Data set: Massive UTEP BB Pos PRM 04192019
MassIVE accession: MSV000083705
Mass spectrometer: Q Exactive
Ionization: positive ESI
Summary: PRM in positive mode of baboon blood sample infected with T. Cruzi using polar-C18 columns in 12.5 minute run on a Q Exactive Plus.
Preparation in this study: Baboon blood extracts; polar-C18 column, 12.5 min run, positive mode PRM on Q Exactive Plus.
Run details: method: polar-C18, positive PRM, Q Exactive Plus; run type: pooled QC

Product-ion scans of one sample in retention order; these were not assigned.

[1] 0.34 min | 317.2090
mz	62.982	80.948	82.945	140.903	154.969	191.040	197.053	198.862	200.859	212.972	258.817	273.105	280.961
rel. int.	4	100	65	3	7	15	3	9	5	3	4	3	4

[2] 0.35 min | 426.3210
mz	62.982	80.948	82.945	135.003	191.040	191.077	192.024	192.043	192.962	195.024	250.919	252.917	308.878	310.874
rel. int.	6	29	6	100	32	4	3	6	5	3	10	6	5	8

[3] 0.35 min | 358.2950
mz	52.036	54.024	62.982	80.948	82.945	104.993	120.003	120.987	135.003	136.037	162.997	164.919	169.986	174.014	179.078	179.092	180.075	181.008	182.011	184.073	184.979	191.040	192.024	197.101	221.101	222.877	231.973	239.112	240.963	241.030	242.035	242.938	245.074	299.906	299.960	341.142
rel. int.	5	5	31	100	20	25	9	10	11	9	22	41	5	58	9	5	5	49	5	5	44	23	8	16	20	7	8	46	5	16	6	9	20	6	8	18

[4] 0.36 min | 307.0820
mz	62.982	80.948	104.992	120.987	132.003	135.003	140.068	141.071	162.997	164.919	164.930	173.029	180.894	181.008	187.973	191.040	191.076	219.945
rel. int.	9	15	6	4	12	11	12	8	7	17	4	7	8	19	5	100	13	4

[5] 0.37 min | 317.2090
mz	62.982	80.948	82.945	140.903	152.081	154.969	191.040	197.053	198.087	198.862	200.859	200.974	212.972	258.818	258.933	273.106	280.962
rel. int.	6	100	64	4	6	12	21	4	4	10	4	6	5	4	4	3	7

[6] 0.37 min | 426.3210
mz	62.982	80.948	82.945	134.019	135.003	164.919	191.040	192.962	250.919	252.917	308.879	310.876
rel. int.	6	27	8	3	100	5	17	4	10	6	5	7

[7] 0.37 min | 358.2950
mz	62.982	80.948	82.945	96.922	104.992	120.003	120.987	135.003	136.037	162.013	162.997	164.920	174.014	179.078	180.894	181.008	182.009	184.888	184.980	189.073	191.040	192.024	221.101	222.879	238.853	239.114	241.029	242.938	245.074	268.951	290.868	298.962	299.959	299.994	300.894	341.142
rel. int.	34	88	18	9	10	8	5	47	5	6	4	100	46	6	7	31	6	5	20	8	10	7	17	27	7	30	6	20	8	16	6	7	7	6	7	8

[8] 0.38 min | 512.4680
mz	62.982	80.948	82.945	96.922	98.919	104.107	117.987	120.003	135.003	150.977	150.997	154.969	156.948	160.034	162.014	162.050	164.029	164.920	169.985	176.065	186.912	191.040	214.006	216.923	219.083	221.019	222.879	244.869	260.946	276.933	280.093	280.838	338.117	338.798	338.920	360.783
rel. int.	45	83	33	40	20	20	6	6	70	17	6	6	15	9	23	42	7	100	5	15	17	7	7	6	6	24	20	8	6	6	30	23	6	5	16	5

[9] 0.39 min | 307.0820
mz	62.982	70.065	80.948	82.945	104.992	132.003	135.003	140.068	141.072	162.997	164.919	164.930	180.894	181.008	187.972	189.073	191.040	191.076	219.945	238.852
rel. int.	12	7	22	6	7	17	39	22	23	7	44	7	14	16	3	3	100	15	8	5

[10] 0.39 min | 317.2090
mz	62.982	80.948	82.945	95.061	122.071	135.002	140.903	143.031	152.082	154.969	158.963	164.930	191.040	197.053	197.088	198.087	198.862	200.859	200.974	212.972	252.098	256.820	258.816	258.933	273.105	280.962
rel. int.	10	100	60	4	5	4	4	4	9	17	5	4	25	4	5	7	10	5	8	5	3	3	3	10	4	9

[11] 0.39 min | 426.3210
mz	62.982	80.948	82.945	135.003	164.919	191.040	192.962	250.920	252.917	310.875
rel. int.	6	23	7	100	8	13	4	9	5	9

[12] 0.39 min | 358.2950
mz	62.982	80.948	82.945	91.020	96.922	104.993	120.003	135.003	136.036	144.988	162.050	164.920	174.013	177.065	180.894	181.008	184.888	184.979	189.073	191.040	192.024	222.879	232.907	239.110	242.035	245.074	268.950	290.865	298.962	299.997	300.949
rel. int.	17	84	5	4	17	5	7	92	5	4	5	100	30	4	5	7	7	7	25	5	9	24	6	19	6	17	7	5	22	5	5

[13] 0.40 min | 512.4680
mz	56.936	62.982	80.948	82.945	93.905	96.922	98.919	101.975	104.107	125.131	132.987	135.003	150.977	156.948	162.013	162.050	164.920	176.066	191.041	201.813	219.035	221.019	222.878	254.824	280.092	280.840	449.770
rel. int.	4	29	64	21	4	19	6	4	10	4	4	49	4	6	21	45	100	7	6	4	10	7	17	5	17	5	5

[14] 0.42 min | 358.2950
mz	60.995	62.982	70.066	72.081	80.948	82.945	104.992	118.086	135.003	152.068	162.013	164.920	174.014	181.008	184.888	189.073	191.040	192.024	222.879	229.129	232.906	238.015	239.098	242.037	247.016	251.242	268.950	290.042	298.961	299.996	315.149	355.096
rel. int.	4	24	6	4	40	5	4	4	100	5	14	77	14	4	5	24	4	32	20	4	7	6	26	5	6	3	22	6	8	5	4	4

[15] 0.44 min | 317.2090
mz	62.982	70.066	80.948	84.081	86.060	95.061	118.963	122.071	135.003	142.982	144.978	152.082	154.969	158.117	164.920	170.977	172.973	176.082	190.983	194.961	197.053	198.087	212.972	217.000	238.951	244.994	258.979	280.961
rel. int.	19	8	6	4	4	4	4	5	5	4	21	9	100	12	5	3	16	3	14	15	4	6	37	8	14	17	12	48

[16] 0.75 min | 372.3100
mz	86.097	104.107	111.044	184.072	194.975	210.050	211.053	222.050	252.061	282.071
rel. int.	3	5	4	5	3	100	5	6	3	15

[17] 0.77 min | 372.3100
mz	63.005	70.066	86.097	104.107	111.044	129.055	150.141	176.061	210.050	211.052	222.050	252.058	282.071	313.100
rel. int.	4	7	5	4	5	6	5	5	100	6	5	5	10	4

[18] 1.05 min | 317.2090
mz	70.066	84.960	152.082	154.982	281.860	293.859
rel. int.	45	29	29	26	89	100

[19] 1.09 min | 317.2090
mz	84.081	84.960	108.899	120.081	256.824	266.873	281.859	293.860	299.870
rel. int.	35	19	19	24	23	21	48	100	28

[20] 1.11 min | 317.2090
mz	55.055	55.935	65.918	152.082	178.095	216.891	220.008	267.212	281.859	293.860
rel. int.	20	21	21	42	25	40	22	26	94	100

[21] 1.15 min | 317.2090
mz	59.972	84.960	120.081	122.116	169.179	181.108	203.023	266.873	281.859	283.876	293.861
rel. int.	19	26	24	22	26	22	28	28	91	37	100

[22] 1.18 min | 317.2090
mz	84.960	180.850	212.951	281.860	293.860	294.863	299.872
rel. int.	35	16	15	94	100	22	25

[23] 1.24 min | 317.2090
mz	52.056	70.066	168.079	207.172	266.872	281.860	293.860	298.860	299.871
rel. int.	16	18	15	15	17	80	100	16	17

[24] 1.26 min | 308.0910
mz	56.026	59.020	69.034	70.021	84.960	94.041	108.057	134.060	135.068	142.122	143.103	146.117	152.841	164.046	188.128	248.939	251.086	261.972	290.160	290.950
rel. int.	4	4	6	23	5	23	9	17	78	6	4	6	4	17	7	29	5	100	6	46

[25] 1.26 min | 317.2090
mz	84.960	151.920	249.907	266.874	281.860	293.860	294.860
rel. int.	22	13	14	15	61	100	14

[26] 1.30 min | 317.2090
mz	67.012	68.886	84.081	219.911	281.860	293.861
rel. int.	15	13	19	14	82	100

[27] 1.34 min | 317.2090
mz	66.959	84.960	130.065	131.074	174.898	249.060	252.093	281.859	293.859	299.870	304.238
rel. int.	14	19	34	18	14	19	15	100	99	17	16

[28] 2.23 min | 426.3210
mz	95.061	107.060	110.071	156.077	197.911	293.185	366.203	409.207
rel. int.	11	39	100	58	11	84	17	13

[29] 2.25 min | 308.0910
mz	70.020	81.070	160.981	174.112	220.117	232.865	262.129
rel. int.	92	23	20	100	48	25	24

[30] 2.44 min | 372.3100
mz	70.066	80.945	83.060	91.055	110.072	115.982	116.966	141.997	144.081	156.078	181.992	190.034	191.018	192.997	216.013	242.029	259.044	260.039	283.056	300.070	301.065	327.047	344.061	345.055
rel. int.	3	14	3	43	25	3	14	3	73	4	6	19	33	4	14	27	22	100	20	13	67	36	7	58

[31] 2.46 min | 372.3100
mz	70.066	80.945	91.054	110.072	116.966	144.081	156.077	181.993	190.035	191.018	216.013	234.024	242.028	259.045	260.039	283.055	300.071	301.066	326.049	327.045	344.060	345.055
rel. int.	3	11	49	20	18	63	4	4	19	26	10	4	21	13	100	14	16	78	5	31	9	62

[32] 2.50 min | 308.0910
mz	52.910	58.066	70.020	70.023	84.081	91.055	95.061	131.004	173.030	215.060	224.141	241.830	265.092
rel. int.	45	47	98	79	47	40	74	35	50	37	44	43	100

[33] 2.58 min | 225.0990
mz	67.055	70.071	81.070	95.086	142.073	143.081	152.015	153.065	160.084	170.066	170.079	171.076	179.043	180.047	190.031	196.904	201.972	207.057	208.042
rel. int.	6	3	5	4	15	52	3	8	4	7	3	27	6	54	4	6	4	14	100

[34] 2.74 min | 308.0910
mz	70.021	95.061	110.071	120.056	122.071	133.063	134.071	146.071	150.066	158.071	160.087	181.017	192.076	199.028	216.149	226.133	244.144	246.161	262.154	262.990	264.170	280.998	290.149
rel. int.	5	8	8	14	4	47	13	24	5	5	7	8	4	7	20	7	100	9	47	11	11	5	53

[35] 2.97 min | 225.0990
mz	55.055	67.055	68.058	95.086	125.015	126.019	127.012	152.034	154.073	155.081	164.034	166.013	179.061	180.065	190.050	207.057	207.076	208.060	209.054
rel. int.	3	10	5	3	62	88	6	5	4	6	12	4	6	50	9	3	11	100	8

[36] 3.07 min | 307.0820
mz	67.055	70.067	84.081	104.107	137.046	148.051	215.137	242.128	243.132	261.142	271.126	288.133	289.137
rel. int.	5	9	4	5	5	3	11	11	100	10	37	4	85

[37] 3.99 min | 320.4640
mz	55.055	67.055	69.070	79.055	86.097	86.925	97.065	104.107	105.070	143.086	162.091	184.073	200.919	302.174
rel. int.	54	55	64	63	54	38	83	100	59	43	80	66	44	69

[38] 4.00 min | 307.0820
mz	56.965	69.070	70.068	71.073	81.070	84.081	93.070	104.107	109.101	184.074	283.873	292.325
rel. int.	44	51	100	44	49	43	72	91	46	85	46	50

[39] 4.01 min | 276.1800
mz	56.966	57.070	58.961	79.055	80.946	81.071	91.054	104.107	116.966	119.086	142.982	165.002	223.044	235.044	235.093	241.054	253.055
rel. int.	4	3	5	3	14	4	5	5	34	3	3	5	10	14	6	20	100

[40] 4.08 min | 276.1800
mz	67.055	79.055	80.946	91.055	95.086	98.956	116.966	119.086	139.982	142.982	165.002	223.044	235.044	235.092	241.055	253.055	254.056
rel. int.	3	5	13	6	4	5	32	5	4	4	5	11	13	10	20	100	6
